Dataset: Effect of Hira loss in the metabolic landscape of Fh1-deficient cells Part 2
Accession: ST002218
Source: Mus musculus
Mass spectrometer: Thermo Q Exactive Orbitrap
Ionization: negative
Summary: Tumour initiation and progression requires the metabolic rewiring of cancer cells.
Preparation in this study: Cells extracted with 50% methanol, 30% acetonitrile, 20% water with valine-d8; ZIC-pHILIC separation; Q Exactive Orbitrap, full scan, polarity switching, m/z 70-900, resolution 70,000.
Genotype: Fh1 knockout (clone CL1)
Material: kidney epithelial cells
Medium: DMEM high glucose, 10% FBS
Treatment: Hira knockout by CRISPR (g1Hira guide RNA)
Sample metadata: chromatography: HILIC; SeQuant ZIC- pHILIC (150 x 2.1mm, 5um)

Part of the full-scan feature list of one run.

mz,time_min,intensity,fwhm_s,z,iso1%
101.072,10.33,1.7e6,9,1,3
313.113,10.37,6.9e6,19,1,11
107.025,10.37,1.3e6,12,1,4
93.035,10.39,1.8e6,4,1,10
145.043,10.39,1.4e6,7,-,-
131.046,10.46,1.1e7,10,1,4
91.022,10.48,2.9e6,6,-,-
93.035,10.48,1.8e6,16,1,9
96.970,10.48,1.7e6,14,-,-
166.054,10.50,4.1e6,9,-,-
89.025,10.54,1.4e6,16,-,-
249.055,10.60,2.8e7,14,1,8
499.118,10.60,1.5e6,9,1,24
171.078,10.60,1.2e6,13,-,-
115.077,10.62,3.0e6,19,-,-
166.054,10.64,4.3e6,76,-,-
87.045,10.64,1.3e6,9,-,-
104.035,10.67,7.1e6,4,-,-
286.060,10.69,5.2e6,8,1,9
74.025,10.69,4.2e6,4,-,-
91.022,10.69,2.9e6,13,-,-
170.997,10.69,2.3e6,19,1,4
94.981,10.69,1.6e6,29,-,-
664.119,10.71,1.4e7,9,1,24
237.125,10.71,3.5e6,20,1,13
346.056,10.73,1.0e7,7,1,11
93.035,10.73,1.7e6,6,-,-
89.025,10.73,1.5e6,24,-,-
104.035,10.75,5.1e7,6,1,4
74.025,10.75,8.3e6,6,1,3
653.141,10.75,1.6e6,7,1,32
146.046,10.79,2.6e6,4,-,-
662.103,10.81,1.2e7,12,1,24
540.054,10.81,3.1e6,12,1,17
306.077,10.83,3.5e8,15,1,11
613.161,10.85,1.2e7,12,1,27
152.535,10.85,5.0e6,12,-,-
272.089,10.85,2.2e6,17,1,10
214.049,10.94,2.3e7,11,1,5
521.133,10.96,5.6e6,11,1,17
110.985,10.96,1.3e6,12,-,-
146.046,10.98,1.6e8,10,1,6
128.035,10.98,1.4e7,10,1,6
102.056,10.98,1.2e7,9,1,4
145.062,11.02,1.0e7,5,1,7
124.007,11.02,5.3e6,5,-,-
231.062,11.04,1.8e7,9,1,8
91.022,11.06,3.0e6,19,-,-
488.163,11.06,2.0e6,7,1,18
87.045,11.08,1.3e6,11,-,-
302.100,11.10,2.3e6,9,1,11
247.094,11.10,1.5e6,10,1,9
129.092,11.10,1.2e6,176,-,-
261.073,11.14,2.5e7,10,1,10
96.970,11.18,2.2e7,4,1,0
489.143,11.18,1.4e6,19,1,22
78.959,11.20,2.4e6,10,-,-
548.192,11.20,1.6e6,10,1,19
228.064,11.20,1.5e6,11,1,6
244.059,11.22,3.5e7,12,1,6
96.970,11.22,2.5e7,14,1,0
182.059,11.22,2.1e7,14,1,5
280.036,11.22,2.8e6,11,1,5
122.985,11.22,2.7e6,12,1,3
152.012,11.22,2.5e6,12,1,4
168.043,11.22,2.5e6,11,1,4
145.062,11.22,2.3e6,5,-,-
427.126,11.22,2.2e6,11,1,13
88.040,11.25,1.7e6,15,1,4
132.030,11.27,3.5e7,9,1,5
89.025,11.27,1.6e6,27,-,-
78.959,11.29,2.2e6,11,-,-
87.045,11.29,1.4e6,7,-,-
91.022,11.31,3.2e6,21,-,-
93.035,11.31,1.9e6,26,-,-
273.038,11.37,9.2e6,9,1,8
146.046,11.37,6.1e6,5,-,-
161.046,11.37,5.0e6,22,-,-
145.062,11.37,4.9e6,5,-,-
124.007,11.37,3.0e6,5,-,-
179.056,11.37,1.5e6,24,1,7
341.109,11.39,3.2e6,22,1,15
243.099,11.41,1.4e6,10,1,12
87.045,11.43,1.4e6,10,-,-
115.077,11.47,3.1e6,32,-,-
143.108,11.47,2.3e6,21,-,-
93.035,11.49,1.8e6,11,-,-
134.047,11.56,2.1e6,18,1,6
112.041,11.58,2.9e6,13,1,6
190.018,11.58,2.1e6,14,-,-
87.045,11.60,1.3e6,9,-,-
362.032,11.62,1.4e6,7,1,11
478.091,11.64,1.7e6,10,1,17
343.020,11.64,1.5e6,7,1,9
175.025,11.66,1.5e6,9,1,8
229.083,11.70,4.9e6,7,1,9
203.067,11.70,4.8e6,9,1,8
167.997,11.70,2.1e6,7,-,-
171.006,11.72,2.2e7,12,1,4
233.078,11.72,4.4e6,9,1,10
143.108,11.72,2.5e6,103,-,-
351.070,11.72,2.0e6,9,1,9
89.025,11.72,1.4e6,16,-,-
132.030,11.72,1.3e6,10,-,-
306.077,11.74,6.3e7,10,-,-
146.046,11.74,2.7e6,9,1,7
145.062,11.74,1.7e6,7,1,7
229.012,11.74,1.3e6,9,-,-
323.029,11.76,9.0e6,7,1,10
367.105,11.76,6.6e6,7,1,13
215.033,11.76,4.4e6,6,1,7
258.038,11.76,4.3e6,7,1,7
271.105,11.76,4.3e6,7,1,10
308.073,11.76,2.5e6,10,-,-
328.059,11.76,2.2e6,7,1,11
366.109,11.76,1.7e6,7,-,-
193.035,11.76,1.6e6,9,-,-
117.019,11.79,1.1e8,9,1,5
179.056,11.79,1.0e8,9,1,7
359.120,11.79,1.9e7,6,1,12
294.050,11.79,4.5e6,7,1,9
277.033,11.79,4.0e6,9,1,8
161.046,11.79,3.3e6,9,1,7
99.009,11.79,2.3e6,9,1,3
78.959,11.79,1.5e6,5,-,-
168.991,11.81,3.2e7,6,1,3
96.970,11.81,2.6e7,7,-,-
147.030,11.81,5.0e6,10,-,-
476.075,11.81,4.0e6,6,1,14
313.045,11.81,3.4e6,7,1,10
73.030,11.81,3.2e6,10,1,4
91.022,11.81,3.0e6,20,-,-
349.055,11.81,2.9e6,6,1,11
392.566,11.83,6.8e6,6,2,28
246.968,11.83,2.1e6,6,-,-
338.989,11.85,3.2e7,5,1,6
628.057,11.85,2.4e6,12,1,21
341.005,11.85,1.8e6,6,-,-
210.029,11.89,4.4e6,10,1,5
278.981,11.89,1.7e6,5,-,-
145.062,11.89,1.5e6,5,-,-
124.007,11.89,1.5e6,6,-,-
170.997,11.89,1.5e6,30,-,-
606.075,11.91,1.3e8,10,1,19
302.534,11.91,2.9e6,12,2,20
87.045,11.95,1.3e6,22,-,-
613.141,11.99,3.0e6,9,1,26
145.014,12.01,1.4e7,9,1,6
93.035,12.01,1.9e6,14,-,-
229.012,12.03,4.5e6,9,1,5
101.024,12.03,4.3e6,10,1,4
333.060,12.10,1.2e7,9,1,10
426.023,12.10,6.4e6,20,1,10
87.045,12.10,1.3e6,34,-,-
96.970,12.12,4.7e7,4,-,-
326.989,12.12,1.3e6,5,-,-
96.970,12.16,3.2e8,7,1,0
93.035,12.16,1.8e6,23,-,-
78.959,12.18,2.6e7,5,-,-
194.946,12.20,2.4e8,11,1,0
176.936,12.20,1.1e8,11,1,0
292.923,12.20,6.8e7,11,1,1
390.901,12.20,1.3e7,12,-,-
158.925,12.20,4.5e6,10,-,-
488.877,12.20,3.6e6,18,-,-
586.854,12.20,1.8e6,25,-,-
96.970,12.22,3.1e8,14,1,0
414.846,12.24,2.2e6,29,-,-
254.913,12.24,1.3e6,14,-,-
96.973,12.26,1.7e6,11,-,-
101.061,12.30,8.1e6,19,-,-
512.823,12.30,3.0e6,31,1,7
71.014,12.35,2.8e6,4,-,-
133.014,12.37,3.4e7,11,1,4
91.022,12.37,2.6e6,8,-,-
71.014,12.41,1.0e7,9,1,5
259.022,12.41,3.2e6,22,1,8
89.024,12.41,1.5e6,38,-,-
115.004,12.43,2.0e8,10,1,4
212.981,12.43,3.2e6,10,1,7
231.015,12.43,3.0e6,8,1,10
96.960,12.43,2.0e6,9,-,-
357.000,12.43,1.9e6,20,1,10
412.882,12.56,1.6e6,34,-,-
96.970,12.58,5.8e7,19,-,-
168.991,12.60,1.0e7,11,1,4
152.986,12.60,4.2e6,9,1,3
266.968,12.60,3.5e6,10,1,4
338.989,12.62,1.6e6,9,1,8
93.035,12.62,1.5e6,6,-,-
89.024,12.62,1.4e6,31,-,-
289.116,12.73,2.4e7,9,1,10
387.093,12.73,4.4e6,9,1,11
565.048,12.75,4.3e7,10,1,17
101.061,12.75,7.6e6,73,-,-
282.020,12.75,1.3e6,10,2,22
115.077,12.77,3.0e6,323,-,-
128.035,12.77,1.9e6,159,-,-
93.035,12.77,1.8e6,25,-,-
87.045,12.77,1.4e6,33,-,-
